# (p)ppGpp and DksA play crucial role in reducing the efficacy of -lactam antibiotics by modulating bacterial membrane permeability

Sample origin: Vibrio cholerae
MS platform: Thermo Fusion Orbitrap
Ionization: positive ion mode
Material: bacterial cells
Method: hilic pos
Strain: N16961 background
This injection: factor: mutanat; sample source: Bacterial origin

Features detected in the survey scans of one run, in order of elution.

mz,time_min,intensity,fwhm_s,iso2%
536.7654,7.11,1.7e4,9,-
203.0811,7.11,1.2e4,41,-
768.6956,7.13,8.6e4,7,-
670.7188,7.13,8.5e4,7,-
570.7626,7.13,8.5e4,7,-
180.8715,7.13,8.0e4,9,-
388.8606,7.13,7.9e4,7,-
412.7645,7.13,7.7e4,9,-
140.9364,7.13,7.6e4,11,-
474.7836,7.13,7.5e4,9,-
348.7848,7.13,7.5e4,9,-
432.8511,7.13,7.3e4,7,-
124.9227,7.13,7.2e4,9,-
276.8505,7.13,6.9e4,9,-
266.8392,7.13,6.7e4,9,-
456.7907,7.13,6.6e4,7,-
504.8038,7.13,6.4e4,7,-
376.8256,7.13,6.0e4,7,-
304.8628,7.13,6.0e4,7,-
294.8799,7.13,6.0e4,7,-
608.7184,7.13,5.8e4,7,-
706.6952,7.13,5.5e4,7,-
336.8716,7.13,5.3e4,7,-
534.8046,7.13,5.3e4,7,-
634.7423,7.13,5.2e4,9,-
376.8067,7.13,5.0e4,9,-
672.7171,7.13,5.0e4,7,-
634.7612,7.13,5.0e4,7,-
138.9195,7.13,4.9e4,9,-
350.7826,7.13,4.8e4,9,-
406.8268,7.13,4.7e4,7,-
446.7619,7.13,4.6e4,9,-
572.7605,7.13,4.6e4,7,-
654.7433,7.13,4.6e4,9,-
322.8747,7.13,4.3e4,7,-
506.8014,7.13,4.2e4,7,-
616.7870,7.13,4.1e4,7,-
572.7421,7.13,4.0e4,7,-
194.9047,7.13,3.9e4,9,-
278.8661,7.13,3.8e4,7,-
770.6748,7.13,3.6e4,7,-
408.8242,7.13,3.6e4,7,-
526.7729,7.13,3.4e4,7,-
360.8121,7.13,3.4e4,7,-
268.8367,7.13,3.3e4,9,-
414.7624,7.13,3.2e4,9,-
210.8727,7.13,3.2e4,9,-
434.8299,7.13,3.1e4,9,-
610.7167,7.13,3.1e4,7,-
448.7593,7.13,3.0e4,7,-
434.8488,7.13,2.9e4,7,-
79.9899,7.13,2.8e4,11,-
408.8060,7.13,2.8e4,9,-
754.6994,7.13,2.6e4,7,-
636.7401,7.13,2.6e4,7,-
606.7573,7.13,2.4e4,7,-
674.6963,7.13,2.3e4,7,-
730.7589,7.13,2.2e4,7,-
610.6963,7.13,2.1e4,7,-
518.8107,7.13,1.8e4,7,-
658.7034,7.13,1.8e4,9,-
450.7389,7.13,1.6e4,11,-
648.6540,7.13,1.6e4,9,-
708.8284,7.13,1.5e4,7,-
116.8910,7.13,1.5e4,11,-
392.9065,7.13,1.4e4,9,-
610.8513,7.16,4.5e4,11,-
483.0758,7.16,3.0e4,11,-
458.7894,7.16,2.7e4,9,-
289.1412,7.16,2.4e4,14,-
329.1726,7.16,1.2e4,12,-
216.8679,7.19,8.1e4,9,-
552.8094,7.19,5.0e4,7,-
400.8816,7.19,4.3e4,5,-
470.8638,7.19,4.0e4,7,-
612.8308,7.19,3.4e4,5,-
89.1075,7.22,7.6e4,5,-
142.9481,7.25,6.4e4,9,-
578.9039,7.25,6.1e4,7,-
532.9614,7.25,5.0e4,17,-
80.9480,7.28,7.6e4,21,-
520.9195,7.28,6.7e4,17,-
750.8976,7.28,6.3e4,9,-
438.9163,7.28,5.6e4,7,-
246.9330,7.28,4.7e4,17,-
712.9205,7.28,3.7e4,14,-
105.2788,7.28,3.4e4,16,-
82.9450,7.28,2.8e4,21,-
615.9120,7.31,8.0e4,14,-
514.9245,7.31,7.9e4,14,-
697.9152,7.31,7.8e4,9,-
656.9136,7.31,7.5e4,12,-
728.9155,7.31,7.4e4,9,-
738.9167,7.31,7.3e4,9,-
779.9181,7.31,6.8e4,14,-
502.9400,7.31,5.9e4,9,-
820.9195,7.31,5.6e4,9,-
902.9235,7.31,5.5e4,10,-
686.4367,7.31,5.5e4,7,-
543.9418,7.31,5.5e4,14,-
574.9103,7.31,5.4e4,7,-
599.9379,7.31,5.3e4,14,-
794.9232,7.31,5.0e4,14,-
563.4316,7.31,4.5e4,12,-
630.9173,7.31,3.7e4,14,-
469.4479,7.31,3.2e4,12,-
564.9459,7.31,2.6e4,14,-
838.4618,7.34,8.3e4,10,-
584.9432,7.34,8.2e4,14,-
596.9271,7.34,8.2e4,14,-
633.4543,7.34,8.1e4,12,-
551.4511,7.34,8.0e4,14,-
666.9459,7.34,7.8e4,12,-
678.9297,7.34,7.7e4,14,-
789.9513,7.34,7.4e4,9,-
748.9490,7.34,7.1e4,10,-
645.4341,7.34,7.1e4,10,-
742.9675,7.34,7.0e4,14,-
707.9485,7.34,6.9e4,10,-
760.9331,7.34,6.6e4,14,-
960.9648,7.34,6.6e4,9,-
625.9447,7.34,6.5e4,10,-
186.9635,7.34,6.4e4,14,-
567.9486,7.34,6.3e4,10,-
842.9348,7.34,6.2e4,10,-
655.4669,7.34,5.9e4,9,-
215.1254,7.34,5.8e4,25,-
598.9903,7.34,5.5e4,14,-
104.9790,7.34,5.4e4,14,-
850.4420,7.34,5.3e4,10,-
868.9606,7.34,5.3e4,14,-
492.9425,7.34,5.2e4,12,-
432.9217,7.34,5.2e4,16,-
809.4413,7.34,5.0e4,10,-
270.9775,7.34,4.9e4,17,-
268.9574,7.34,4.7e4,10,-
328.9542,7.34,4.6e4,14,-
510.9375,7.34,4.6e4,14,-
727.4379,7.34,4.5e4,10,-
649.9522,7.34,4.4e4,9,-
861.9218,7.34,4.3e4,12,-
737.4706,7.34,4.3e4,9,-
162.9509,7.34,3.7e4,17,-
186.9716,7.34,3.5e4,10,-
186.8459,7.34,3.3e4,12,-
105.0039,7.34,3.1e4,17,-
104.9295,7.34,2.9e4,9,-
104.9817,7.34,2.6e4,9,-
994.9589,7.34,2.6e4,10,-
950.9637,7.37,7.9e4,14,-
643.4869,7.37,7.7e4,9,-
859.9734,7.37,7.3e4,9,-
719.9741,7.37,6.6e4,9,-
602.4850,7.37,6.3e4,10,-
931.9437,7.37,6.3e4,10,-
410.9570,7.37,6.2e4,14,-
404.9731,7.37,5.0e4,9,-
486.9766,7.37,4.9e4,12,-
502.9713,7.37,4.8e4,14,-
187.6766,7.37,4.7e4,14,-
268.7401,7.37,4.4e4,12,-
819.4733,7.37,4.1e4,7,-
322.9703,7.37,4.0e4,12,-
573.4646,7.37,3.9e4,9,-
614.4661,7.37,3.2e4,9,-
961.4667,7.37,3.1e4,9,-
267.8305,7.40,8.6e4,14,-
888.9944,7.40,8.5e4,7,-
486.4883,7.40,8.4e4,10,-
684.4882,7.40,8.3e4,9,-
989.9861,7.40,8.1e4,9,-
908.4845,7.40,7.9e4,9,-
836.0119,7.40,7.2e4,7,-
830.9524,7.40,6.9e4,9,-
556.0094,7.40,6.5e4,7,-
807.4931,7.40,6.4e4,7,-
597.5124,7.40,5.3e4,7,-
949.4853,7.40,5.1e4,7,-
637.9711,7.40,5.1e4,9,-
467.1021,7.40,5.0e4,19,-
186.3180,7.40,4.9e4,14,-
982.9797,7.40,4.8e4,7,-
879.4638,7.40,4.7e4,9,-
478.9792,7.40,4.5e4,9,-
555.0001,7.40,4.3e4,10,-
696.4688,7.40,4.2e4,9,-
568.9795,7.40,4.1e4,9,-
492.9601,7.40,4.0e4,12,-
527.9780,7.40,3.9e4,10,-
349.2613,7.40,3.9e4,10,-
187.0193,7.40,3.4e4,14,-
553.9740,7.40,3.3e4,10,-
821.9860,7.43,6.3e4,7,-
255.1567,7.43,6.3e4,19,-
269.2563,7.43,6.0e4,14,-
187.0261,7.43,5.9e4,14,-
766.4910,7.43,5.7e4,7,-
598.9690,7.43,5.1e4,14,-
816.9261,7.43,4.2e4,14,-
912.9563,7.43,4.1e4,9,-
